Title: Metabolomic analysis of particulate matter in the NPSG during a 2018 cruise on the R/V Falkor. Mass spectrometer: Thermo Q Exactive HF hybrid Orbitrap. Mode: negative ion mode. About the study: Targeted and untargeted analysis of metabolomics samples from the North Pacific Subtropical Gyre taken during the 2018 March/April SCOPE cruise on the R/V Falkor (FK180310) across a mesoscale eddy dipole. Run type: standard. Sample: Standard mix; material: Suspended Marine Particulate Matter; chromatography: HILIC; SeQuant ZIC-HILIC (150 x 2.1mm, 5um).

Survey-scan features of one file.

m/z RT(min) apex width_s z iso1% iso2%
274.107 1.77 2.1e5 9 - - -
164.082 1.77 1.4e5 8 - - -
399.085 1.79 2.0e5 8 - - -
61.027 1.80 2.9e5 12 - - -
93.008 1.80 1.8e5 6 - - -
96.976 1.80 1.4e5 34 - - -
305.125 1.80 1.4e5 15 - - -
215.165 1.80 1.0e5 9 - - -
61.009 1.82 1.6e5 18 - - -
258.135 1.82 1.6e5 5 - - -
96.959 1.82 1.2e5 21 - - -
289.099 1.83 7.3e5 11 1 22 -
60.869 1.83 6.0e5 8 - - -
243.088 1.83 1.2e5 51 - - -
247.119 1.85 7.7e5 8 1 22 -
82.040 1.86 7.2e5 4 - - -
101.023 1.86 5.9e5 13 - - -
148.051 1.86 5.3e5 5 - - -
163.062 1.86 4.5e5 5 - - -
216.089 1.86 1.1e5 6 - - -
229.108 1.88 2.0e5 38 - - -
60.975 1.88 1.7e5 24 - - -
134.981 1.88 1.2e5 26 - - -
389.182 1.88 1.0e5 31 - - -
280.265 1.88 9.6e4 6 - - -
61.017 1.89 5.7e5 6 - - -
217.108 1.89 3.8e5 7 - - -
135.970 1.89 2.9e5 61 - - -
165.040 1.89 1.4e5 10 - - -
103.039 1.91 3.3e5 8 - - -
273.098 1.91 2.8e5 5 - - -
315.145 1.91 1.4e5 34 - - -
158.007 1.91 9.2e4 7 - - -
143.107 1.92 6.0e5 19 - - -
118.926 1.92 1.3e5 24 - - -
60.974 1.94 1.6e5 21 - - -
60.967 1.95 5.6e5 8 - - -
129.091 1.95 4.3e5 16 - - -
244.119 1.95 1.5e5 14 - - -
331.140 1.95 1.2e5 20 - - -
111.019 1.97 2.7e5 6 - - -
125.035 1.97 2.4e5 6 - - -
135.055 1.97 1.8e5 5 - - -
174.056 1.97 1.2e5 10 - - -
183.067 1.97 1.1e5 5 - - -
215.129 1.97 8.6e4 6 - - -
122.035 1.98 7.6e5 8 - - -
81.045 1.98 7.6e5 5 - - -
163.062 1.98 7.6e5 5 - - -
130.040 1.98 7.2e5 5 - - -
66.009 1.98 7.1e5 11 - - -
121.051 1.98 7.1e5 5 - - -
171.067 1.98 6.8e5 5 - - -
133.051 1.98 6.8e5 5 - - -
157.051 1.98 6.4e5 6 - - -
159.067 1.98 6.2e5 6 - - -
150.066 1.98 6.2e5 6 - - -
124.051 1.98 6.1e5 7 - - -
147.067 1.98 6.0e5 5 - - -
118.040 1.98 5.9e5 5 - - -
110.035 1.98 5.8e5 6 - - -
111.055 1.98 5.3e5 5 - - -
95.024 1.98 5.2e5 6 - - -
99.019 1.98 4.9e5 6 - - -
138.066 1.98 4.8e5 5 - - -
162.067 1.98 4.8e5 6 - - -
108.019 1.98 4.7e5 5 - - -
86.024 1.98 4.5e5 6 - - -
121.040 1.98 3.7e5 7 - - -
146.071 1.98 3.7e5 5 - - -
189.077 1.98 3.6e5 7 - - -
93.008 1.98 3.6e5 4 - - -
144.056 1.98 3.5e5 5 - - -
114.019 1.98 3.1e5 5 - - -
90.009 1.98 2.6e5 5 - - -
97.040 1.98 2.6e5 4 - - -
152.046 1.98 2.4e5 4 - - -
164.081 1.98 2.4e5 6 - - -
216.089 1.98 2.3e5 4 - - -
116.024 1.98 2.2e5 5 - - -
165.077 1.98 2.0e5 5 - - -
150.030 1.98 1.8e5 4 - - -
120.019 1.98 1.7e5 4 - - -
96.008 1.98 1.7e5 11 - - -
160.051 1.98 1.4e5 4 - - -
169.050 1.98 1.2e5 23 - - -
199.133 1.98 1.1e5 26 - - -
238.949 1.98 1.1e5 10 - - -
117.019 1.98 1.0e5 13 - - -
399.085 1.98 1.0e5 8 - - -
233.103 2.00 4.7e5 10 - - -
201.113 2.00 3.0e5 15 - - -
336.328 2.00 2.6e5 40 - - -
117.055 2.00 1.1e5 6 - - -
101.035 2.00 1.1e5 17 - - -
185.118 2.00 9.1e4 6 - - -
299.150 2.01 1.3e5 11 - - -
141.001 2.01 1.1e5 17 - - -
215.092 2.03 7.4e5 15 1 13 -
239.140 2.03 1.0e5 28 - - -
259.119 2.04 6.1e5 73 - - -
61.027 2.04 2.9e5 17 - - -
213.113 2.04 2.0e5 6 - - -
60.870 2.06 5.4e5 10 - - -
61.002 2.06 3.6e5 11 - - -
112.984 2.06 2.0e5 6 - - -
227.319 2.07 2.0e5 41 - - -
257.103 2.09 1.7e5 37 - - -
171.067 2.10 7.0e5 5 - - -
60.981 2.10 6.7e5 5 - - -
133.051 2.10 6.1e5 5 - - -
159.066 2.10 5.9e5 16 - - -
186.078 2.10 4.6e5 5 - - -
162.067 2.10 4.3e5 6 - - -
144.056 2.10 3.8e5 5 - - -
147.067 2.10 3.8e5 5 - - -
146.072 2.10 3.2e5 6 - - -
124.051 2.10 3.1e5 5 - - -
93.008 2.10 3.1e5 9 - - -
146.035 2.10 2.0e5 29 - - -
119.024 2.10 1.6e5 24 - - -
200.094 2.10 1.6e5 7 - - -
164.046 2.10 1.6e5 18 - - -
245.140 2.10 1.2e5 21 - - -
205.072 2.10 8.8e4 7 - - -
82.040 2.12 6.3e5 4 - - -
136.051 2.12 4.8e5 13 - - -
140.968 2.12 4.7e5 5 - - -
171.102 2.12 2.4e5 37 - - -
199.097 2.12 1.6e5 5 - - -
138.030 2.12 1.3e5 6 - - -
284.006 2.12 8.8e4 5 - - -
60.869 2.13 6.1e5 14 - - -
87.008 2.13 4.9e5 34 - - -
273.135 2.13 3.6e5 128 - - -
191.071 2.13 3.1e5 5 - - -
257.140 2.13 1.7e5 22 - - -
155.071 2.13 1.6e5 45 - - -
349.187 2.13 1.4e5 6 - - -
293.161 2.13 1.1e5 24 - - -
185.081 2.15 4.3e5 9 - - -
331.109 2.15 4.3e5 5 - - -
291.145 2.15 3.7e5 11 - - -
245.103 2.15 3.1e5 38 - - -
187.097 2.15 2.8e5 20 - - -
347.172 2.15 2.6e5 46 - - -
227.129 2.15 1.9e5 32 - - -
303.145 2.15 1.6e5 10 - - -
169.086 2.15 1.3e5 32 - - -
123.044 2.15 1.3e5 43 - - -
89.023 2.15 1.2e5 23 - - -
225.113 2.15 1.1e5 5 - - -
169.098 2.15 8.7e4 8 - - -
201.077 2.16 5.8e5 5 - - -
237.124 2.16 4.5e5 39 - - -
335.172 2.16 4.1e5 5 - - -
219.124 2.16 3.8e5 5 - - -
243.124 2.16 3.4e5 17 - - -
275.114 2.16 2.6e5 17 - - -
157.086 2.16 2.4e5 15 - - -
235.119 2.16 2.3e5 92 - - -
227.092 2.16 2.2e5 5 - - -
206.082 2.16 2.1e5 9 - - -
243.087 2.16 1.8e5 6 - - -
229.072 2.16 1.7e5 9 - - -
214.080 2.16 1.7e5 15 - - -
275.150 2.16 1.5e5 58 - - -
299.150 2.16 1.4e5 6 - - -
80.916 2.16 1.3e5 19 - - -
363.167 2.16 1.1e5 12 - - -
301.166 2.16 1.1e5 12 - - -
233.191 2.16 9.1e4 9 - - -
203.092 2.18 4.7e5 20 - - -
217.072 2.18 3.5e5 8 - - -
83.013 2.18 2.9e5 7 - - -
363.099 2.18 1.9e5 11 - - -
127.075 2.18 1.3e5 12 - - -
174.055 2.19 1.3e5 8 - - -
210.078 2.19 1.2e5 10 - - -
117.091 2.19 1.0e5 15 - - -
83.049 2.19 1.0e5 35 - - -
60.967 2.21 4.0e5 11 - - -
91.021 2.21 3.3e5 45 - - -
133.040 2.21 1.6e5 15 - - -
96.959 2.21 1.0e5 7 - - -
151.039 2.21 1.0e5 8 - - -
135.030 2.21 9.5e4 5 - - -
164.082 2.21 8.6e4 11 - - -
108.019 2.22 2.4e5 11 - - -
100.011 2.22 1.9e5 15 - - -
74.024 2.22 1.5e5 8 - - -
141.001 2.22 1.2e5 4 - - -
61.010 2.24 1.7e5 25 - - -
60.974 2.24 1.5e5 17 - - -
134.035 2.25 6.7e5 8 - - -
131.035 2.25 6.0e5 11 - - -
163.062 2.25 5.6e5 8 - - -
61.017 2.25 4.9e5 14 - - -
107.024 2.25 3.9e5 24 - - -
200.963 2.25 3.8e5 7 - - -
95.024 2.25 3.4e5 5 - - -
173.082 2.25 3.0e5 25 - - -
90.009 2.25 2.2e5 22 - - -
113.035 2.25 2.0e5 6 - - -
96.008 2.25 1.9e5 21 - - -
190.073 2.25 1.9e5 11 - - -
216.089 2.25 1.8e5 9 - - -
60.975 2.25 1.7e5 6 - - -
134.981 2.25 1.5e5 38 - - -
239.106 2.25 1.4e5 6 - - -
139.050 2.25 1.4e5 5 - - -
61.005 2.25 1.4e5 10 - - -
128.034 2.25 1.0e5 4 - - -
145.086 2.27 5.2e5 5 - - -
75.993 2.27 3.7e5 28 - - -
143.070 2.27 2.9e5 18 - - -
202.960 2.27 1.6e5 5 - - -
263.114 2.27 1.6e5 16 - - -
148.961 2.27 1.3e5 17 - - -
129.055 2.28 4.6e5 50 - - -
61.027 2.28 2.8e5 26 - - -
226.093 2.28 1.7e5 21 - - -
133.984 2.28 1.6e5 33 - - -
92.049 2.28 9.1e4 5 - - -
116.024 2.30 1.8e5 10 - - -
89.013 2.30 1.8e5 17 - - -
135.044 2.30 1.7e5 15 - - -
61.010 2.30 1.6e5 12 - - -
269.067 2.30 1.2e5 8 - - -
122.071 2.30 9.0e4 6 - - -
92.024 2.31 7.6e5 11 - - -
65.013 2.31 7.2e5 4 - - -
82.029 2.31 6.8e5 11 - - -
68.013 2.31 6.5e5 17 - - -
175.062 2.31 3.2e5 4 - - -
72.992 2.31 1.5e5 32 - - -
111.044 2.31 1.2e5 19 - - -
178.062 2.31 8.5e4 6 - - -
146.053 2.33 1.7e5 17 - - -
80.011 2.33 1.2e5 6 - - -
205.127 2.35 5.0e5 21 - - -
336.063 2.35 2.6e5 24 - - -
138.019 2.35 8.1e4 9 - - -
85.028 2.36 4.0e5 28 - - -
256.947 2.36 1.1e5 9 - - -
296.083 2.38 4.2e5 22 - - -
190.974 2.38 2.2e5 33 - - -
119.034 2.38 1.0e5 11 - - -
128.034 2.38 8.0e4 5 - - -
60.967 2.39 4.3e5 8 - - -
66.009 2.39 4.2e5 10 - - -
61.027 2.39 3.1e5 16 - - -
127.039 2.39 2.8e5 57 - - -
213.073 2.39 1.5e5 7 - - -
150.030 2.39 1.3e5 21 - - -
165.019 2.39 1.2e5 4 - - -
102.055 2.39 9.6e4 7 - - -
335.171 2.39 8.1e4 4 - - -
169.098 2.39 7.9e4 7 - - -
60.869 2.41 5.2e5 11 - - -
61.998 2.41 1.9e5 9 - - -
214.081 2.41 1.8e5 48 - - -
227.201 2.41 1.3e5 12 - - -
148.051 2.42 6.3e5 6 - - -
157.051 2.42 5.8e5 7 - - -
150.066 2.42 5.4e5 7 - - -
186.078 2.42 5.0e5 5 - - -
110.035 2.42 3.5e5 9 - - -
189.077 2.42 3.4e5 18 - - -
149.046 2.42 2.7e5 16 - - -
96.056 2.42 2.6e5 21 - - -
134.071 2.42 2.6e5 16 - - -
99.019 2.42 2.4e5 9 - - -
97.040 2.42 2.2e5 15 - - -
98.024 2.42 2.0e5 31 - - -
225.089 2.42 2.0e5 22 - - -
165.077 2.42 1.8e5 6 - - -
200.094 2.42 1.6e5 12 - - -
135.067 2.42 1.6e5 24 - - -
123.019 2.42 1.6e5 8 - - -
74.024 2.42 1.5e5 8 - - -
191.093 2.42 1.5e5 12 - - -
69.008 2.42 1.5e5 7 - - -
76.969 2.45 4.5e5 80 - - -
227.314 2.45 2.2e5 34 - - -
226.054 2.45 1.2e5 27 - - -
391.198 2.45 1.0e5 5 - - -
82.040 2.53 5.4e5 5 - - -
122.035 2.53 3.1e5 3 - - -
97.040 2.53 2.3e5 7 - - -
200.094 2.53 1.1e5 6 - - -
60.967 2.55 2.6e5 6 - - -
238.949 2.55 1.2e5 32 - - -
61.036 2.56 2.5e5 73 - - -
89.023 2.56 1.7e5 18 - - -
60.974 2.56 1.6e5 31 - - -
331.177 2.56 1.1e5 14 - - -
239.106 2.56 8.0e4 8 - - -
305.125 2.57 1.1e5 13 - - -
83.049 2.57 1.1e5 4 - - -
156.000 2.59 9.4e4 12 - - -
227.201 2.60 1.3e5 10 - - -
216.089 2.60 1.3e5 7 - - -
75.008 2.62 5.3e5 30 - - -
114.935 2.62 4.5e5 27 - - -
149.046 2.62 1.3e5 6 - - -
233.191 2.62 9.6e4 12 - - -
227.129 2.63 1.5e5 14 - - -
199.097 2.63 9.2e4 10 - - -
180.957 2.65 1.5e5 123 - - -
60.967 2.66 4.8e5 12 - - -
61.027 2.66 2.9e5 14 - - -
119.034 2.66 1.3e5 15 - - -
138.019 2.66 1.0e5 6 - - -
169.086 2.66 8.1e4 6 - - -
134.960 2.68 8.0e4 6 - - -
82.029 2.70 7.6e5 6 - - -
148.051 2.70 7.5e5 4 - - -
121.051 2.70 7.2e5 4 - - -
107.043 2.70 7.1e5 3 - - -
136.051 2.70 6.9e5 4 - - -
134.035 2.70 6.9e5 4 - - -
81.045 2.70 5.7e5 12 - - -
130.040 2.70 5.2e5 4 - - -
163.062 2.70 4.9e5 5 - - -
124.051 2.70 4.8e5 4 - - -
111.055 2.70 4.7e5 5 - - -
186.078 2.70 4.6e5 6 - - -
107.024 2.70 4.4e5 4 - - -
108.019 2.70 3.6e5 7 - - -
116.933 2.70 2.7e5 47 - - -
121.040 2.70 2.5e5 42 - - -
96.056 2.70 2.4e5 15 - - -
72.992 2.70 1.5e5 14 - - -
241.108 2.70 1.3e5 20 - - -
60.967 2.71 7.4e5 12 - - -
123.901 2.71 8.4e4 9 - - -
60.870 2.73 5.0e5 6 - - -
114.935 2.73 4.7e5 13 - - -
172.976 2.73 1.7e5 46 - - -
191.093 2.73 1.4e5 15 - - -
215.074 2.74 2.0e5 30 - - -
95.979 2.74 1.9e5 74 - - -
155.071 2.76 1.9e5 33 - - -
146.024 2.76 1.2e5 9 - - -
138.066 2.77 2.6e5 3 - - -
114.019 2.79 2.6e5 18 - - -
198.956 2.79 8.5e4 16 - - -
96.976 2.82 1.5e5 37 - - -
86.024 2.83 5.5e5 4 - - -
136.051 2.83 4.5e5 4 - - -
150.066 2.83 4.4e5 4 - - -
171.067 2.83 4.2e5 10 - - -
157.051 2.83 3.5e5 7 - - -
99.019 2.83 3.0e5 11 - - -
95.024 2.83 2.5e5 12 - - -
74.024 2.83 2.0e5 5 - - -
61.009 2.83 1.5e5 31 - - -
121.051 2.85 4.7e5 6 - - -
118.040 2.85 4.6e5 5 - - -
107.024 2.85 3.5e5 11 - - -
61.027 2.85 2.5e5 6 - - -
146.071 2.85 2.1e5 34 - - -
90.009 2.85 1.2e5 7 - - -
349.187 2.88 1.1e5 5 - - -
305.125 2.88 1.1e5 16 - - -
102.055 2.88 1.0e5 8 - - -
60.977 2.89 1.4e5 14 - - -
82.029 2.91 7.8e5 4 - - -
122.034 2.91 3.2e5 4 - - -
60.957 2.91 2.3e5 6 - - -
100.039 2.91 1.8e5 36 - - -
137.035 2.91 1.7e5 46 - - -
152.046 2.91 1.7e5 12 - - -
191.093 2.91 1.2e5 10 - - -
277.166 2.91 1.1e5 7 - - -
471.944 2.91 1.1e5 4 - - -
61.009 2.92 1.8e5 50 - - -
157.015 2.92 1.4e5 27 - - -
158.007 2.92 9.8e4 22 - - -
200.173 2.92 9.1e4 8 - - -
61.004 2.94 1.7e5 25 - - -
100.011 2.94 1.5e5 21 - - -
80.011 2.94 1.2e5 14 - - -
205.072 2.94 1.1e5 46 - - -
60.947 2.95 2.3e5 92 - - -
169.014 2.95 1.2e5 16 - - -
149.065 2.97 4.1e5 21 - - -
133.038 2.97 1.6e5 19 - - -
169.086 2.97 8.4e4 9 - - -
124.014 2.98 5.2e5 19 - - -
122.035 3.00 1.8e5 5 - - -
136.076 3.00 1.1e5 37 - - -
79.956 3.01 5.6e5 21 - - -
272.083 3.03 6.2e5 13 - - -
114.935 3.04 4.9e5 4 - - -
82.040 3.04 4.8e5 5 - - -
165.077 3.04 1.4e5 17 - - -
161.046 3.04 9.7e4 8 - - -
247.988 3.04 8.9e4 10 - - -
